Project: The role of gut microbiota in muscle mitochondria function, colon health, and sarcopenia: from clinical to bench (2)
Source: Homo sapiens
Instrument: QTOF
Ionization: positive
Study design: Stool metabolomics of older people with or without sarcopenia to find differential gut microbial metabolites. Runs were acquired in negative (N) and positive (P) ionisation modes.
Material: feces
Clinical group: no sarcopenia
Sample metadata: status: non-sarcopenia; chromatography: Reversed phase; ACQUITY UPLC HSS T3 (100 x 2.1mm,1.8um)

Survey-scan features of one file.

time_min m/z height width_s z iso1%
12.08 184.889 5.5e2 2 - -
12.08 158.964 3.8e2 76 - -
12.08 229.141 3.8e2 5 - -
12.08 244.954 6.8e2 2 - -
12.13 278.955 7.7e2 2 - -
12.13 480.978 8.8e2 2 - -
12.13 381.297 5.8e2 11 - -
12.13 436.943 5.8e2 2 - -
12.14 282.013 1.1e3 2 - -
12.14 82.998 1.1e3 2 - -
12.14 578.958 7.1e2 9 - -
12.14 141.040 5.1e2 2 - -
12.15 654.944 1.1e3 4 - -
12.15 556.965 1.0e3 2 - -
12.15 187.065 6.9e2 10 - -
12.15 354.941 6.3e2 14 - -
12.16 158.997 1.3e3 13 - -
12.16 199.001 8.0e2 8 - -
12.16 457.283 7.2e2 5 - -
12.16 99.980 6.2e2 15 - -
12.16 576.934 4.4e2 2 - -
12.16 345.053 3.8e2 4 - -
12.16 532.925 2.9e2 6 - -
12.17 730.930 1.3e3 3 - -
12.17 432.926 1.2e3 4 - -
12.17 200.023 4.6e2 3 - -
12.17 514.928 4.3e2 6 - -
12.17 592.910 3.9e2 2 - -
12.17 812.933 3.8e2 2 - -
12.18 260.957 1.3e3 5 - -
12.18 418.946 6.8e2 3 - -
12.18 590.914 6.7e2 4 - -
12.18 315.964 5.8e2 7 - -
12.18 85.942 3.0e2 3 - -
12.18 271.940 2.6e2 3 - -
12.18 276.933 1.3e3 5 - -
12.18 315.006 1.3e3 5 - -
12.18 374.938 6.4e2 10 - -
12.18 102.969 6.0e2 10 - -
12.18 175.028 5.4e2 11 - -
12.18 434.922 4.6e2 4 - -
12.18 317.959 3.5e2 3 - -
12.19 100.957 4.0e2 8 - -
12.21 356.940 7.2e2 9 - -
12.23 456.941 3.7e2 9 - -
12.25 502.973 3.5e2 6 - -
12.28 344.984 6.3e2 9 - -
12.28 130.159 3.1e2 4 - -
12.29 278.954 5.0e2 10 - -
12.33 216.950 4.0e2 3 - -
12.33 104.993 1.2e3 10 - -
12.36 272.936 3.4e2 3 - -
12.39 186.119 3.2e2 3 - -
12.40 227.125 1.2e3 18 - -
12.40 80.948 5.1e2 8 - -
12.40 74.932 4.2e2 2 - -
12.41 115.958 4.5e2 2 - -
12.41 205.143 4.0e2 8 - -
12.42 89.060 4.2e2 16 - -
12.42 163.133 1.4e3 17 - -
12.44 87.044 9.2e2 13 - -
12.47 107.070 5.4e2 16 - -
12.48 338.968 3.9e2 5 - -
12.51 262.981 3.3e2 6 - -
12.57 159.970 2.5e2 4 - -
12.59 159.992 5.1e2 11 - -
12.59 102.968 2.9e2 6 - -
12.60 80.948 3.5e2 6 - -
12.61 107.967 4.1e2 21 - -
12.61 74.932 3.3e2 8 - -
12.64 71.953 3.6e2 11 - -
12.64 82.998 3.2e2 8 - -
12.68 89.060 2.4e2 3 - -
12.77 142.939 4.8e2 22 - -
12.77 218.974 4.8e2 18 - -
12.79 161.970 2.6e2 4 - -
12.81 136.922 1.1e3 31 - -
12.81 194.963 4.9e2 21 - -
12.82 70.958 3.6e2 3 - -
12.86 130.966 3.1e2 5 - -
12.90 94.041 4.6e2 48 - -
12.90 115.958 2.7e2 6 - -
12.93 116.438 5.6e2 31 - -
12.95 81.938 3.1e2 8 - -
12.96 108.452 3.2e2 11 - -
12.96 144.982 7.6e2 36 - -
12.98 87.939 6.2e2 24 - -
13.01 108.962 2.6e2 5 - -
13.04 115.955 3.3e2 8 - -
13.07 126.022 2.6e2 4 - -
13.07 96.962 2.6e2 7 - -
13.10 74.932 3.3e2 13 - -
13.12 90.936 2.8e2 4 - -
13.15 115.957 4.1e2 5 - -
13.16 194.963 2.9e2 11 - -
13.17 146.977 4.5e2 59 - -
13.19 61.527 3.3e2 19 - -
13.19 158.018 3.0e2 5 - -
13.21 234.890 3.3e2 18 - -
13.24 159.033 2.6e2 3 - -
13.25 71.930 4.1e2 7 - -
13.26 94.041 4.3e2 16 - -
13.31 130.966 4.1e2 54 - -
13.35 56.966 3.3e2 8 - -
13.35 160.949 2.5e2 4 - -
13.42 85.943 2.9e2 11 - -
13.43 160.950 3.3e2 6 - -
13.46 100.973 3.0e2 4 - -
13.47 159.033 3.1e2 18 - -
13.48 90.948 2.8e2 6 - -
13.50 55.935 2.9e2 5 - -
13.50 172.958 2.2e2 5 - -
13.50 99.925 4.1e2 46 - -
13.51 86.061 2.6e2 3 - -
13.53 170.982 3.2e2 6 - -
13.55 233.004 3.3e2 8 - -
13.61 71.930 3.1e2 15 - -
13.62 145.966 3.3e2 22 - -
13.62 148.976 3.2e2 7 - -
13.63 91.015 3.2e2 15 - -
13.64 81.938 3.3e2 9 - -
13.64 126.999 3.1e2 12 - -
13.68 116.437 2.8e2 3 - -
13.70 217.038 4.0e2 16 - -
13.70 233.004 2.9e2 19 - -
13.72 98.962 1.1e3 12 - -
13.73 247.929 3.1e2 4 - -
13.80 80.948 2.6e2 4 - -
13.80 234.890 3.4e2 12 - -
13.81 99.925 3.7e2 9 - -
13.83 371.941 2.8e2 15 - -
13.89 240.986 3.0e2 8 - -
13.90 87.938 3.2e2 6 - -
13.91 126.999 3.8e2 15 - -
13.91 55.935 2.9e2 3 - -
13.92 234.889 3.3e2 5 - -
13.93 371.941 2.8e2 4 - -
